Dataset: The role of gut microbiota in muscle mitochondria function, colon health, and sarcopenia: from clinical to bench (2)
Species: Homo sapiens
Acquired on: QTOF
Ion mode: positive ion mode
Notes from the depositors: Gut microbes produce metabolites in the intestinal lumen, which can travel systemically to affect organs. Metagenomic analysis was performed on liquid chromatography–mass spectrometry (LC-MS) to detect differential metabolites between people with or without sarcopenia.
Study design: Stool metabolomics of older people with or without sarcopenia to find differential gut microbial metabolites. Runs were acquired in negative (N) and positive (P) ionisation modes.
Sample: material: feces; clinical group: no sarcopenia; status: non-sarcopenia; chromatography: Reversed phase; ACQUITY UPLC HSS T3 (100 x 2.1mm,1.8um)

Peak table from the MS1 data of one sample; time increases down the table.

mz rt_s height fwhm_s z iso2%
709.3 668 1.5e3 3 1 -
600.4 668 1.3e3 4 1 -
731.3 668 9.0e2 3 - -
203.0 668 4.6e2 3 - -
629.5 668 3.8e2 9 - -
584.5 668 1.6e3 11 1 -
369.3 668 6.2e2 3 - -
716.5 668 3.7e2 10 - -
270.3 668 3.3e2 3 - -
612.2 668 3.1e2 3 - -
349.3 668 3.1e2 2 - -
672.5 669 6.6e2 11 - -
541.4 670 7.5e2 11 - -
607.3 671 3.1e2 3 - -
441.4 672 4.3e2 4 - -
364.3 672 4.6e2 9 - -
408.4 673 1.5e3 10 1 -
461.4 673 1.1e3 3 1 -
151.1 673 4.3e2 10 - -
239.1 673 3.9e2 10 - -
195.1 673 4.1e2 17 - -
445.4 673 2.6e2 5 - -
536.3 674 6.9e2 3 1 -
402.3 674 6.1e2 2 - -
391.3 674 3.2e2 8 - -
589.4 674 2.6e2 5 - -
545.4 675 5.1e2 10 - -
89.1 675 3.6e2 5 - -
483.4 675 2.5e2 5 - -
497.4 675 6.5e2 11 - -
87.0 675 6.2e2 27 - -
425.4 675 2.8e2 4 - -
483.4 676 3.7e2 6 - -
443.4 676 3.0e2 4 - -
487.4 676 2.8e2 6 - -
413.3 677 9.6e2 11 - -
453.4 677 5.2e2 11 - -
457.3 677 1.3e3 11 1 23
501.4 677 7.6e2 12 - -
602.4 677 4.7e2 2 - -
